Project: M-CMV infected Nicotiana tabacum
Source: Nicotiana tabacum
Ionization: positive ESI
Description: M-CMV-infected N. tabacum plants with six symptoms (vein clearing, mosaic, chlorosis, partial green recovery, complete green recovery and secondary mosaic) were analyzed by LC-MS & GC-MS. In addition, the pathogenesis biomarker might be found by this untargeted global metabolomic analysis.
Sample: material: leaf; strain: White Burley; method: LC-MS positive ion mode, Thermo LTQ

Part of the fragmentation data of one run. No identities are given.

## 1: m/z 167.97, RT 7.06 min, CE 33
TOP [over 50%] at m/z 149.99	151.01.
HIGH [20 to 50%] at m/z 148.99	120.95	140.07.
MID [5 to 20%] at m/z 122.13	138.92	84.01	123.14	84.92	168.02.
LOW [up to 5%] at m/z 134.95	131.95	135.89.

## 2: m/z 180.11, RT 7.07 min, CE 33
TOP [over 50%] at m/z 134.03	163.00	132.93.
HIGH [20 to 50%] at m/z 162.20	135.01.
MID [5 to 20%] at m/z 160.98	131.94	151.00.
LOW [up to 5%] at m/z 152.07	147.00	180.10	123.21.

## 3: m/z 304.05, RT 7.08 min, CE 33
TOP [over 50%] at m/z 286.88.
MID [5 to 20%] at m/z 199.15.
LOW [up to 5%] at m/z 285.41.

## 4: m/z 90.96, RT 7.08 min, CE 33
TOP [over 50%] at m/z 90.82.
LOW [up to 5%] at m/z 72.91.

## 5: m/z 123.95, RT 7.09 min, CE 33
TOP [over 50%] at m/z 106.99	123.92.
MID [5 to 20%] at m/z 67.90.
LOW [up to 5%] at m/z 105.99.

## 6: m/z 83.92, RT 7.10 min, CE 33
TOP [over 50%] at m/z 83.78.

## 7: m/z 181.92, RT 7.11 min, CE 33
TOP [over 50%] at m/z 134.02	133.08.
HIGH [20 to 50%] at m/z 135.05.
MID [5 to 20%] at m/z 163.97	163.27.
LOW [up to 5%] at m/z 136.08	162.05.

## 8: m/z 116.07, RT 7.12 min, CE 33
TOP [over 50%] at m/z 83.87	116.01.
MID [5 to 20%] at m/z 96.83.
LOW [up to 5%] at m/z 86.87.

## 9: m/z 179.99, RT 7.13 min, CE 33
TOP [over 50%] at m/z 163.10	132.98.
HIGH [20 to 50%] at m/z 134.00	161.93	135.04.
MID [5 to 20%] at m/z 160.89	131.87	150.90	146.85.
LOW [up to 5%] at m/z 152.02	122.97	180.01.

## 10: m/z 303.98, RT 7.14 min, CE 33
TOP [over 50%] at m/z 286.98.
HIGH [20 to 50%] at m/z 199.13.
MID [5 to 20%] at m/z 286.24.
LOW [up to 5%] at m/z 285.25.

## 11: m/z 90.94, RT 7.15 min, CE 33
TOP [over 50%] at m/z 89.94.
MID [5 to 20%] at m/z 90.98.

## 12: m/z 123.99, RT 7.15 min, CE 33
TOP [over 50%] at m/z 106.85	123.98.
MID [5 to 20%] at m/z 67.91.
LOW [up to 5%] at m/z 105.75.

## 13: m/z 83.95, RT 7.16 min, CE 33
TOP [over 50%] at m/z 83.86.
LOW [up to 5%] at m/z 82.92.

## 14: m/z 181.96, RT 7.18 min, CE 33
TOP [over 50%] at m/z 134.05	133.07.
HIGH [20 to 50%] at m/z 135.02	163.93.
MID [5 to 20%] at m/z 163.23.
LOW [up to 5%] at m/z 136.11	162.00	165.06.

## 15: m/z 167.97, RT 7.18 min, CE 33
TOP [over 50%] at m/z 149.86	150.99.
HIGH [20 to 50%] at m/z 148.94	120.97	140.11	121.92.
MID [5 to 20%] at m/z 139.05	83.79	122.84	85.01.
LOW [up to 5%] at m/z 131.99	168.04	124.96	136.10	106.97	148.33	125.96	131.06	133.06.

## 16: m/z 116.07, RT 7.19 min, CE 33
TOP [over 50%] at m/z 83.94	115.98.
MID [5 to 20%] at m/z 96.84.

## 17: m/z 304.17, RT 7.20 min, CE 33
TOP [over 50%] at m/z 286.88.
MID [5 to 20%] at m/z 199.06	285.73.

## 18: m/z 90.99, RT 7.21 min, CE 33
TOP [over 50%] at m/z 91.03.
MID [5 to 20%] at m/z 72.91.

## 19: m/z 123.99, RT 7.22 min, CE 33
TOP [over 50%] at m/z 107.01	124.00.
MID [5 to 20%] at m/z 67.88	106.05.

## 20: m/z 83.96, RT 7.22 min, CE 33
TOP [over 50%] at m/z 84.00.
LOW [up to 5%] at m/z 83.18.

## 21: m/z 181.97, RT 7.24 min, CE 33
TOP [over 50%] at m/z 134.04.
HIGH [20 to 50%] at m/z 133.08	135.03	163.95.
MID [5 to 20%] at m/z 163.27	136.16.
LOW [up to 5%] at m/z 165.01	162.00.

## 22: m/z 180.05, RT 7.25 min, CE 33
TOP [over 50%] at m/z 163.00	134.08	133.02.
HIGH [20 to 50%] at m/z 135.04	162.04.
MID [5 to 20%] at m/z 160.95	150.88	132.00.
LOW [up to 5%] at m/z 151.97	180.04.

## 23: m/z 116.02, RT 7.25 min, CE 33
TOP [over 50%] at m/z 83.92	115.91.
MID [5 to 20%] at m/z 96.88.
LOW [up to 5%] at m/z 86.99.

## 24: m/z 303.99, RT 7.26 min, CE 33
TOP [over 50%] at m/z 286.98.
HIGH [20 to 50%] at m/z 199.00.
MID [5 to 20%] at m/z 286.23.
LOW [up to 5%] at m/z 285.12.

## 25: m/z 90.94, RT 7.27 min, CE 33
TOP [over 50%] at m/z 90.91.
LOW [up to 5%] at m/z 72.94	61.95	71.91	54.93.

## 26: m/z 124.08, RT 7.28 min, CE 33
TOP [over 50%] at m/z 106.86	123.99.
MID [5 to 20%] at m/z 67.84.
LOW [up to 5%] at m/z 106.04.

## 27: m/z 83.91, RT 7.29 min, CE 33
TOP [over 50%] at m/z 83.93.
LOW [up to 5%] at m/z 83.03.

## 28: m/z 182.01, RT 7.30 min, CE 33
TOP [over 50%] at m/z 133.92.
HIGH [20 to 50%] at m/z 132.93	135.05	163.82.
MID [5 to 20%] at m/z 162.99	135.95.
LOW [up to 5%] at m/z 164.98	161.93.

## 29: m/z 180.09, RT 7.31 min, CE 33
TOP [over 50%] at m/z 162.97	134.02	133.02.
HIGH [20 to 50%] at m/z 162.09	135.03.
MID [5 to 20%] at m/z 161.03	132.12	151.00	180.18	122.97.
LOW [up to 5%] at m/z 152.09	146.95.

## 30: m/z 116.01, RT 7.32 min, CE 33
TOP [over 50%] at m/z 83.90	115.98.
MID [5 to 20%] at m/z 96.87.
LOW [up to 5%] at m/z 86.87.

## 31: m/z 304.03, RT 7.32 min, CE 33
TOP [over 50%] at m/z 286.87.
HIGH [20 to 50%] at m/z 199.16.

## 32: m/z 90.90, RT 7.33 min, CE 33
TOP [over 50%] at m/z 90.89.
MID [5 to 20%] at m/z 73.01.

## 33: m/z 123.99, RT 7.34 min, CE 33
TOP [over 50%] at m/z 106.93	123.89.
MID [5 to 20%] at m/z 67.90.

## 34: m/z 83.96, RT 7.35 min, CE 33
TOP [over 50%] at m/z 83.85.

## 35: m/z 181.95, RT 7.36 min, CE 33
TOP [over 50%] at m/z 133.99.
HIGH [20 to 50%] at m/z 132.98	134.96	163.80.
MID [5 to 20%] at m/z 162.83	135.97.
LOW [up to 5%] at m/z 164.94	161.91.

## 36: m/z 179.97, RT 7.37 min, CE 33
TOP [over 50%] at m/z 163.00	132.90.
HIGH [20 to 50%] at m/z 133.95	161.93	134.93.
MID [5 to 20%] at m/z 160.96	131.97	151.05	152.08	123.09.
LOW [up to 5%] at m/z 146.95	180.05.

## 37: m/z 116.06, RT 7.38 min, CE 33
TOP [over 50%] at m/z 83.99	115.95.
MID [5 to 20%] at m/z 96.92.
LOW [up to 5%] at m/z 86.99.

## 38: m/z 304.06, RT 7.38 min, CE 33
TOP [over 50%] at m/z 286.86.
MID [5 to 20%] at m/z 199.20.
LOW [up to 5%] at m/z 285.30.

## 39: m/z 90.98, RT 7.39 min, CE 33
TOP [over 50%] at m/z 90.86.
MID [5 to 20%] at m/z 72.88.
LOW [up to 5%] at m/z 71.91.

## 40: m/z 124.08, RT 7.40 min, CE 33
TOP [over 50%] at m/z 106.86	123.94.
MID [5 to 20%] at m/z 67.88.

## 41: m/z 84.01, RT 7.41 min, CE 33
TOP [over 50%] at m/z 83.92.

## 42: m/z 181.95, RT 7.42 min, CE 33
TOP [over 50%] at m/z 133.99	132.93.
HIGH [20 to 50%] at m/z 134.96	163.79.
MID [5 to 20%] at m/z 163.07	135.90.
LOW [up to 5%] at m/z 165.02	161.97.

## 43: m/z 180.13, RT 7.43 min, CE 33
TOP [over 50%] at m/z 134.04	163.03	132.96.
HIGH [20 to 50%] at m/z 135.02	162.15.
MID [5 to 20%] at m/z 161.03	132.09.
LOW [up to 5%] at m/z 151.02.

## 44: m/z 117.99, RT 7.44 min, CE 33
TOP [over 50%] at m/z 117.99.
LOW [up to 5%] at m/z 99.86	85.00	98.87	71.88	100.90	74.87	73.86	83.94	90.04	88.91.

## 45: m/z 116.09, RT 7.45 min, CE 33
TOP [over 50%] at m/z 83.83	115.87.
MID [5 to 20%] at m/z 96.96.

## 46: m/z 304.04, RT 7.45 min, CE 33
TOP [over 50%] at m/z 286.81.
HIGH [20 to 50%] at m/z 199.05.
MID [5 to 20%] at m/z 286.13.

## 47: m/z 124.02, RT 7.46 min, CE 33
TOP [over 50%] at m/z 106.85	123.97.
MID [5 to 20%] at m/z 67.87.
LOW [up to 5%] at m/z 106.06.

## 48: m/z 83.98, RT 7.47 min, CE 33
TOP [over 50%] at m/z 83.82.
LOW [up to 5%] at m/z 82.86.

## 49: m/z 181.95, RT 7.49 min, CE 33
TOP [over 50%] at m/z 134.00	133.00.
HIGH [20 to 50%] at m/z 135.05	163.96.
MID [5 to 20%] at m/z 163.21	136.09.
LOW [up to 5%] at m/z 162.09	165.14.

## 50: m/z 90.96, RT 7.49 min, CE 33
TOP [over 50%] at m/z 90.86.
MID [5 to 20%] at m/z 72.95.
LOW [up to 5%] at m/z 61.89.

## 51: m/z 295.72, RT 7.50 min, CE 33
TOP [over 50%] at m/z 276.98	277.99	263.09.
HIGH [20 to 50%] at m/z 280.88	279.13.
MID [5 to 20%] at m/z 250.00	211.97	295.83	261.32	249.03	252.15	264.11	245.32	212.94	268.93	259.31	260.20	221.07	167.15	251.00.
LOW [up to 5%] at m/z 267.21	209.95	281.77	122.88	165.14	268.06	246.27	229.90.
